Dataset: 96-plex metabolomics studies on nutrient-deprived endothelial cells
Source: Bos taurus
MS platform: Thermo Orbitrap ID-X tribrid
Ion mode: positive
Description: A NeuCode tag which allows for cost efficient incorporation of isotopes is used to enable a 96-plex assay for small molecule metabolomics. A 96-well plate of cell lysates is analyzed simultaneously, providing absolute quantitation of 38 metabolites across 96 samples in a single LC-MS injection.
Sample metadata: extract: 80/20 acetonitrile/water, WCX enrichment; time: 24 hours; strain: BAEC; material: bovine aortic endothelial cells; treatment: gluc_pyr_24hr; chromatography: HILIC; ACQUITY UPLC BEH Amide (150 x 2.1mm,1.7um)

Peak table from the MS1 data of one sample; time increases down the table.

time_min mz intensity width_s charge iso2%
8.82 302.256 2.3e5 6 - -
8.82 302.254 2.2e5 5 - -
8.82 297.355 2.1e5 10 1 -
8.82 292.223 2.0e5 50 - -
8.82 302.338 1.3e5 4 - -
8.82 299.236 1.2e5 6 - -
8.82 292.313 1.2e5 7 - -
8.84 210.238 4.8e5 3 - -
8.84 212.232 2.7e5 3 - -
8.84 217.231 2.3e5 14 - -
8.84 210.180 2.0e5 11 - -
8.84 210.217 1.4e5 6 - -
8.84 293.336 1.0e6 9 - -
8.84 301.291 8.1e5 10 - -
8.84 300.286 6.7e5 15 - -
8.84 301.250 2.9e5 5 - -
8.84 300.291 2.4e5 14 - -
8.84 298.232 1.3e5 5 - -
8.84 296.300 1.3e5 7 - -
8.86 217.237 5.4e5 19 - -
8.86 298.272 7.9e5 10 - -
8.86 300.283 7.4e5 13 - -
8.86 299.280 6.7e5 10 - -
8.86 298.273 5.7e5 10 - -
8.86 292.327 2.8e5 18 - -
8.86 296.248 2.2e5 3 - -
8.86 300.242 2.0e5 10 - -
8.86 302.264 1.8e5 8 - -
8.86 299.288 1.4e5 10 - -
8.86 302.301 1.3e5 9 - -
8.86 295.271 1.2e5 13 - -
8.86 294.325 1.2e5 8 - -
8.88 217.255 3.4e5 9 - -
8.88 210.215 2.4e5 4 - -
8.88 299.286 2.0e5 16 - -
8.89 210.227 6.5e5 6 - -
8.89 217.258 6.3e5 4 - -
8.89 295.343 4.7e5 35 - -
8.89 292.333 3.1e5 6 - -
8.89 300.292 2.0e5 8 - -
8.89 298.362 1.9e5 5 - -
8.91 208.212 9.8e5 8 - -
8.91 212.246 6.7e5 8 - -
8.91 207.193 5.8e5 10 - -
8.91 207.199 5.2e5 10 - -
8.91 301.298 6.0e5 7 - -
8.91 293.331 5.2e5 6 - -
8.91 301.292 3.4e5 6 - -
8.91 293.319 1.3e5 9 - -
8.91 300.302 1.3e5 11 - -
8.91 298.299 1.2e5 8 - -
8.93 212.240 8.1e5 6 - -
8.93 215.225 2.6e5 4 - -
8.95 212.221 4.8e5 9 - -
8.95 215.241 4.3e5 3 - -
8.95 298.361 1.8e5 3 - -
8.96 215.256 6.5e5 7 - -
8.96 210.233 5.2e5 6 - -
8.96 216.189 3.6e5 16 - -
8.96 296.264 8.5e5 6 - -
8.96 292.333 3.0e5 4 - -
8.96 297.355 2.2e5 9 - -
8.96 299.363 1.9e5 6 - -
8.96 298.357 1.6e5 7 - -
8.98 209.231 3.4e5 8 - -
8.98 293.316 1.6e5 17 - -
8.98 291.324 1.2e5 13 - -
9.00 296.245 4.4e5 5 - -
9.00 298.276 4.1e5 5 - -
9.00 299.286 1.5e5 17 - -
9.00 298.307 1.3e5 10 - -
9.00 301.300 1.1e5 18 - -
9.01 215.167 2.0e5 11 - -
9.01 210.182 1.3e5 4 - -
9.01 295.258 3.4e5 6 - -
9.01 299.363 2.5e5 6 - -
9.01 296.347 2.2e5 20 - -
9.01 294.325 1.2e5 13 - -
9.01 297.293 1.2e5 3 - -
9.03 293.331 4.4e5 9 - -
9.05 216.268 9.8e5 8 - -
9.05 296.245 6.9e5 5 - -
9.05 292.327 2.5e5 29 - -
9.05 295.239 1.7e5 10 - -
9.07 213.249 7.5e5 3 - -
9.07 214.123 1.8e5 28 - -
9.07 296.261 5.1e5 6 - -
9.07 297.257 4.2e5 7 1 -
9.07 294.339 3.4e5 11 - -
9.07 299.280 1.8e5 6 - -
9.07 299.288 1.3e5 18 - -
9.08 216.141 4.3e5 31 - -
9.08 295.242 9.0e5 10 - -
9.08 296.246 7.6e5 6 1 -
9.08 292.333 4.5e5 7 - -
9.08 295.258 4.2e5 7 - -
9.08 301.352 1.5e5 11 1 -
9.10 209.224 4.9e5 5 - -
9.10 209.219 2.7e5 4 - -
9.10 293.336 8.1e5 9 - -
9.10 296.347 2.5e5 19 1 -
9.12 217.237 3.2e5 7 - -
9.12 298.356 3.6e5 4 - -
9.12 301.273 2.0e5 20 1 -
9.12 300.273 1.6e5 6 - -
9.12 298.371 1.4e5 6 - -
9.12 297.304 1.3e5 14 - -
9.12 296.300 1.2e5 10 - -
9.14 299.363 3.7e5 5 - -
9.14 298.307 1.2e5 8 - -
9.15 216.223 4.7e5 4 - -
9.15 211.231 3.4e5 7 - -
9.15 215.144 3.3e5 29 - -
9.17 217.151 2.3e5 28 - -
9.17 295.349 4.2e5 32 1 -
9.17 297.355 1.5e5 7 - -
9.19 212.235 8.8e5 5 - -
9.19 208.234 1.9e5 14 - -
9.19 293.337 6.4e5 10 - -
9.19 293.330 4.3e5 17 - -
9.19 292.333 4.0e5 4 - -
9.19 299.266 1.2e5 6 - -
9.19 299.260 1.2e5 16 1 -
9.21 209.240 1.1e6 13 - -
9.21 207.231 3.3e5 9 - -
9.21 215.224 1.6e5 15 - -
9.21 295.344 3.3e5 4 - -
9.21 296.359 2.0e5 15 - -
9.21 300.273 1.6e5 4 - -
9.21 298.325 1.2e5 14 1 -
9.22 214.275 2.2e5 8 - -
9.22 214.278 2.1e5 6 - -
9.22 293.340 3.8e5 27 - -
9.24 211.232 9.5e5 7 - -
9.24 298.357 3.7e5 15 - -
9.24 294.340 3.0e5 14 - -
9.24 298.371 2.8e5 7 - -
9.24 301.282 1.6e5 7 1 -
9.26 212.262 8.9e5 11 - -
9.26 212.226 3.8e5 6 - -
9.26 299.363 3.8e5 9 - -
9.28 213.265 8.0e5 17 1 -
9.28 302.384 3.6e5 9 - -
9.28 298.278 2.3e5 7 - -
9.28 301.375 1.7e5 22 - -
9.29 208.204 5.8e5 6 - -
9.29 212.253 2.9e5 4 - -
9.29 300.384 2.1e5 11 - -
9.29 294.293 1.2e5 17 - -
9.31 209.210 9.1e5 10 - -
9.31 214.260 4.7e5 4 - -
9.31 215.267 4.2e5 4 - -
9.31 211.223 3.9e5 13 - -
9.31 215.257 2.5e5 7 - -
9.31 214.265 1.2e5 4 - -
9.31 293.331 3.2e5 4 - -
9.31 292.223 1.3e5 16 - -
9.33 212.235 4.8e5 5 - -
9.33 211.254 4.3e5 9 - -
9.33 214.249 3.5e5 8 - -
9.33 210.208 3.0e5 8 - -
9.33 210.206 2.1e5 10 - -
9.33 209.189 2.1e5 4 - -
9.33 209.190 1.8e5 8 - -
9.33 216.137 1.3e5 9 - -
9.33 212.230 1.3e5 9 - -
9.33 212.250 1.1e5 5 - -
9.33 293.336 5.0e5 6 - -
9.33 299.363 3.6e5 9 1 -
9.33 301.281 1.2e5 7 - -
9.33 297.356 1.2e5 14 - -
9.34 214.254 8.1e5 9 - -
9.34 212.226 5.2e5 8 - -
9.34 207.216 2.9e5 15 - -
9.34 210.195 1.4e5 5 - -
9.34 217.146 1.4e5 6 - -
9.34 295.344 3.1e5 4 - -
9.34 293.200 1.5e5 8 1 -
9.34 295.355 1.2e5 35 - -
9.36 210.217 9.4e5 10 - -
9.36 208.223 5.9e5 6 - -
9.36 211.220 5.9e5 13 1 33
9.36 212.237 4.7e5 11 - -
9.36 209.205 2.6e5 8 - -
9.36 208.199 2.0e5 6 - -
9.36 301.390 1.9e5 10 - -
9.38 213.247 6.8e5 6 - -
9.38 213.260 2.6e5 5 - -
9.38 211.214 1.3e5 5 - -
9.38 301.273 1.6e5 4 - -
9.40 212.257 7.0e5 14 - -
9.40 216.187 1.3e5 6 - -
9.40 209.192 1.1e5 4 - -
9.40 302.385 5.4e5 4 - -
9.40 299.374 4.4e5 13 - -
9.40 296.358 2.1e5 5 - -
9.41 215.262 2.8e5 17 - -
9.41 216.141 2.6e5 22 - -
9.41 216.255 2.1e5 16 - -
9.41 210.246 1.9e5 9 - -
